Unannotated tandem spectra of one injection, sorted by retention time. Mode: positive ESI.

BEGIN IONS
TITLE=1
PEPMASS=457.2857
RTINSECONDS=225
155.030 26
173.043 44
285.168 59
289.100 87
303.176 18
323.226 530
336.167 15
337.242 298
341.236 162
345.162 151
355.252 163
397.265 95
397.293 286
401.226 514
408.351 22
415.309 36
439.265 13
440.265 13
440.396 17
457.285 999
END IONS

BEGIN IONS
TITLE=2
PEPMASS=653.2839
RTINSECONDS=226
329.098 31
353.001 12
385.160 11
409.063 28
413.268 9
485.094 30
524.207 8
541.158 138
580.272 32
597.221 308
636.332 121
651.209 10
653.284 999
END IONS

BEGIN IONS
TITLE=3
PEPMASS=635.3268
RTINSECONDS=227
159.079 6
163.109 52
205.037 6
215.140 9
219.173 80
223.052 17
241.197 12
271.204 28
279.111 25
297.124 8
335.180 12
361.095 27
467.140 96
523.201 149
549.263 6
579.262 280
603.475 10
617.280 7
618.423 10
635.327 999
END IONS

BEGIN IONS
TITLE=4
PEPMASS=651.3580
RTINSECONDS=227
165.030 21
241.064 14
253.099 5
297.124 22
353.188 122
483.167 9
539.232 35
591.270 9
595.260 9
595.294 112
634.317 37
651.359 999
END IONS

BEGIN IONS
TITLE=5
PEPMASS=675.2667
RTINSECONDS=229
224.015 6
285.164 9
395.306 5
397.290 16
407.143 48
563.219 6
615.153 10
657.778 7
675.266 999
END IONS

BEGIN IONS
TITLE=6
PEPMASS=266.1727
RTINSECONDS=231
79.059 18
115.079 31
121.026 35
121.037 20
122.031 73
123.019 16
128.956 13
145.058 14
149.023 666
150.026 645
151.029 18
164.950 50
165.007 53
192.079 37
192.958 23
193.977 22
205.087 25
206.087 95
223.973 61
231.158 14
249.167 23
249.197 28
266.171 999
END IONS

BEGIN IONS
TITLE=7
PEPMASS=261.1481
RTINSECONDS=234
81.075 87
88.078 45
98.976 999
99.978 307
140.003 186
140.960 114
141.005 286
158.996 117
159.031 61
159.906 30
160.001 168
160.037 107
220.057 143
END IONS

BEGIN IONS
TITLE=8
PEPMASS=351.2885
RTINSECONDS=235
57.075 12
186.991 14
333.311 56
351.286 999
END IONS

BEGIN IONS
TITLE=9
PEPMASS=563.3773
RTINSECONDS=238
88.117 12
119.085 506
125.057 14
133.063 41
285.171 70
293.214 37
433.154 36
443.278 30
503.106 80
503.376 77
503.444 39
529.895 30
531.443 20
545.414 34
545.452 40
563.374 999
END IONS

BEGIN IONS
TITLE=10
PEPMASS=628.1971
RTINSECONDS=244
73.050 32
149.045 34
171.078 34
207.032 57
223.063 279
225.046 53
241.071 44
266.999 168
281.049 216
297.082 72
299.060 31
324.986 21
341.018 140
355.070 843
359.029 52
371.102 999
381.963 23
389.117 37
415.257 78
429.087 116
445.123 254
465.242 31
487.290 110
526.373 27
529.363 27
546.355 73
568.329 26
577.124 44
583.399 28
593.166 79
611.167 75
611.294 34
611.394 29
628.196 584
END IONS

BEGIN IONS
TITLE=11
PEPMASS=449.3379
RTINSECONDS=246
59.062 999
389.296 32
417.333 46
431.086 34
431.344 76
END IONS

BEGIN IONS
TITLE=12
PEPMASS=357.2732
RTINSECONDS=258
111.042 52
121.060 14
121.105 14
128.951 44
238.922 80
256.966 81
296.956 78
325.272 93
338.868 24
339.001 47
341.085 71
357.272 999
END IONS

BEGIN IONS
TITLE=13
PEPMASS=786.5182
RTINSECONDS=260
59.062 65
88.111 23
124.995 23
184.072 621
219.172 23
396.299 41
617.302 65
768.555 999
786.520 937
END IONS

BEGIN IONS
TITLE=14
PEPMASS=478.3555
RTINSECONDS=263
88.076 75
88.112 999
478.353 125
END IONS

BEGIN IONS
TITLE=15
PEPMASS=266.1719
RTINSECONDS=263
121.027 52
122.033 43
123.046 24
149.022 638
150.026 739
164.953 41
165.006 24
182.965 19
192.077 36
192.962 24
206.088 52
231.161 26
249.175 20
266.173 999
END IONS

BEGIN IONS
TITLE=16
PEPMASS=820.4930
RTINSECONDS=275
184.072 36
384.156 37
602.319 45
637.481 783
761.474 999
817.884 26
END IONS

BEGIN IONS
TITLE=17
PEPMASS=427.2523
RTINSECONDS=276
95.084 5
164.986 119
179.000 195
180.977 34
192.979 12
194.994 61
196.977 12
213.005 8
247.065 121
261.077 70
262.981 27
263.057 18
265.074 25
279.088 26
344.982 10
347.145 10
392.368 7
427.251 999
END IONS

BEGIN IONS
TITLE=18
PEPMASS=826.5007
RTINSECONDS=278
184.073 263
185.076 66
186.078 24
390.165 21
608.333 56
808.577 999
826.499 888
END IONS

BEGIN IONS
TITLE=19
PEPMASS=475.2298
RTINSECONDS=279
117.010 29
147.020 108
147.116 41
148.022 31
148.120 38
149.021 30
149.120 25
162.136 22
165.031 32
229.003 39
230.003 29
231.007 28
251.042 37
305.030 33
307.035 22
307.043 22
307.104 33
361.095 28
362.099 69
362.193 46
363.106 38
363.187 123
377.091 35
417.157 51
418.163 290
419.165 999
419.264 54
475.229 513
END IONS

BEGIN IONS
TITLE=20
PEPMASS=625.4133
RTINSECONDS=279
119.085 302
215.142 43
223.050 118
271.204 82
279.113 119
280.116 41
335.177 90
397.063 62
435.156 21
453.120 190
457.131 22
509.185 630
511.186 21
512.195 58
513.195 91
565.249 999
568.250 44
569.265 54
625.412 776
END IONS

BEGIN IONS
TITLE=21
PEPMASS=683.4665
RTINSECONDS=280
336.181 31
454.126 28
455.128 31
509.185 28
510.188 93
511.192 165
566.253 73
567.254 179
621.312 37
622.314 171
623.317 999
643.293 121
END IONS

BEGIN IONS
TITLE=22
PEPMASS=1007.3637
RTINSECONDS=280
315.056 15
326.877 10
463.048 12
479.083 43
619.277 51
621.314 25
644.282 11
697.407 15
895.234 481
947.510 34
951.297 333
1007.359 999
END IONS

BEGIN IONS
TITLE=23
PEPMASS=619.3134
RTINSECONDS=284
223.056 333
239.047 138
397.061 89
431.137 999
509.189 776
565.267 424
END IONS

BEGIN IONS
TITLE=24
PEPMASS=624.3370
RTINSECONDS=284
215.143 38
216.146 42
223.052 133
224.056 147
225.058 98
271.206 61
272.210 122
273.213 85
274.215 39
279.115 87
280.118 131
281.121 114
282.124 60
335.177 58
336.181 138
337.183 129
338.188 85
399.065 41
400.068 37
434.159 70
435.161 144
436.164 133
454.126 95
455.130 241
456.132 207
510.190 152
511.193 551
512.196 999
567.256 225
568.257 861
622.312 48
END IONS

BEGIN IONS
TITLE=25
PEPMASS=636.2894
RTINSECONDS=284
216.150 41
223.052 165
225.059 83
279.119 139
282.124 93
435.161 288
456.126 177
619.300 344
621.276 207
621.315 999
624.315 474
636.290 209
END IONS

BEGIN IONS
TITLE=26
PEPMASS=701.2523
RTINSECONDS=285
223.052 38
271.207 23
279.114 38
335.179 22
397.064 46
453.126 93
509.187 169
565.248 28
643.293 999
701.251 244
END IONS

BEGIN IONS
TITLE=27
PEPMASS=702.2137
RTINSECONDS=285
73.048 22
149.044 28
207.032 52
223.063 183
225.044 15
267.000 133
281.052 197
285.009 42
297.082 124
299.061 44
315.094 35
341.019 314
355.071 750
359.029 56
371.101 704
415.036 18
429.090 465
445.120 482
463.131 20
503.105 23
519.138 37
643.293 84
644.296 513
651.155 17
667.178 140
685.183 29
702.214 999
END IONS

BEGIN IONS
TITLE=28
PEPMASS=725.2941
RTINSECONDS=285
623.309 40
624.318 83
643.292 999
683.238 27
684.236 238
725.293 483
END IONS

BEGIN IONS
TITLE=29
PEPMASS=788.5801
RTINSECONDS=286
184.073 438
770.571 999
788.587 931
END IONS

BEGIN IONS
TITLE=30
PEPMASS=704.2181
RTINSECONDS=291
184.073 34
223.064 52
225.061 26
266.999 30
268.996 22
281.052 44
283.049 35
297.083 30
299.079 24
341.020 57
342.018 34
343.017 67
355.071 139
356.071 75
357.069 159
371.102 119
372.102 73
373.100 152
429.089 75
430.090 45
431.088 155
445.121 64
446.122 45
447.119 122
643.294 98
644.297 999
669.176 98
704.214 541
END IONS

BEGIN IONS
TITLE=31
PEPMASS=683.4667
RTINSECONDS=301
59.063 88
149.029 8
272.213 19
337.184 13
455.133 10
500.437 38
509.186 34
510.191 52
511.194 87
566.268 22
567.260 83
621.303 29
622.311 89
623.317 399
623.355 14
623.869 11
624.135 17
642.284 23
643.267 12
643.294 104
683.467 999
END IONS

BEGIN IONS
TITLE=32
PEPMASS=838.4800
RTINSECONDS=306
184.073 73
620.316 6
782.438 6
820.584 266
838.480 999
END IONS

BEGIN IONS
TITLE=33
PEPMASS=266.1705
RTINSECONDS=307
59.054 42
121.026 59
149.023 942
150.027 999
164.955 52
182.965 82
224.101 81
249.175 64
266.172 879
END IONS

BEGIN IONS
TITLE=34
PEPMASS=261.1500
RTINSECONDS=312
88.114 116
98.975 999
99.977 165
116.990 89
139.999 171
140.958 147
141.004 221
159.034 730
160.002 209
160.035 329
200.018 58
201.104 117
END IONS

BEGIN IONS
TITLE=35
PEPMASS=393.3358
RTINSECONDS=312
57.078 14
65.041 10
71.087 17
81.069 11
86.096 6
95.090 8
97.102 6
113.131 8
124.998 18
125.134 7
131.088 9
149.022 187
150.026 147
151.027 113
153.162 7
167.032 15
168.035 9
169.037 25
173.133 10
184.072 59
185.074 24
280.163 10
281.164 31
358.259 8
393.334 999
END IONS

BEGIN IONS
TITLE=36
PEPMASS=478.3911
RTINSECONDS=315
88.076 131
88.113 999
478.394 585
END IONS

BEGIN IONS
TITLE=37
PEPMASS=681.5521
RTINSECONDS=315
223.060 22
279.112 25
335.178 63
453.128 55
468.479 32
474.466 22
498.487 153
509.191 220
565.248 155
621.313 871
621.479 25
622.314 19
622.478 257
681.555 999
END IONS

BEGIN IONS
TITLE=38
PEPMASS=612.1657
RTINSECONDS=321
88.117 25
159.079 72
163.112 29
207.032 105
223.063 261
225.040 34
265.016 22
267.000 105
281.051 880
281.073 23
281.087 23
297.081 635
299.062 310
355.070 999
371.102 113
373.079 94
449.263 106
487.063 25
595.136 279
595.320 270
595.490 83
612.165 801
END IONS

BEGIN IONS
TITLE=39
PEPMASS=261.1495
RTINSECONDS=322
98.975 999
99.977 58
99.985 78
139.998 323
141.000 139
141.016 93
141.040 185
159.027 98
159.032 221
160.036 296
177.046 311
201.064 166
261.153 315
END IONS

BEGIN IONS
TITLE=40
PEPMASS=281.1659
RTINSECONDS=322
57.071 29
121.027 43
122.032 32
123.034 87
149.022 510
150.026 847
151.028 999
180.975 63
205.087 26
206.091 74
207.091 129
263.201 22
281.166 145
END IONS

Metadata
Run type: pooled QC
Study: Metabolomics Workbench ST000686 - GNPS - Lipodomics and Gestational bisphenol A (BPA) exposure
Tags: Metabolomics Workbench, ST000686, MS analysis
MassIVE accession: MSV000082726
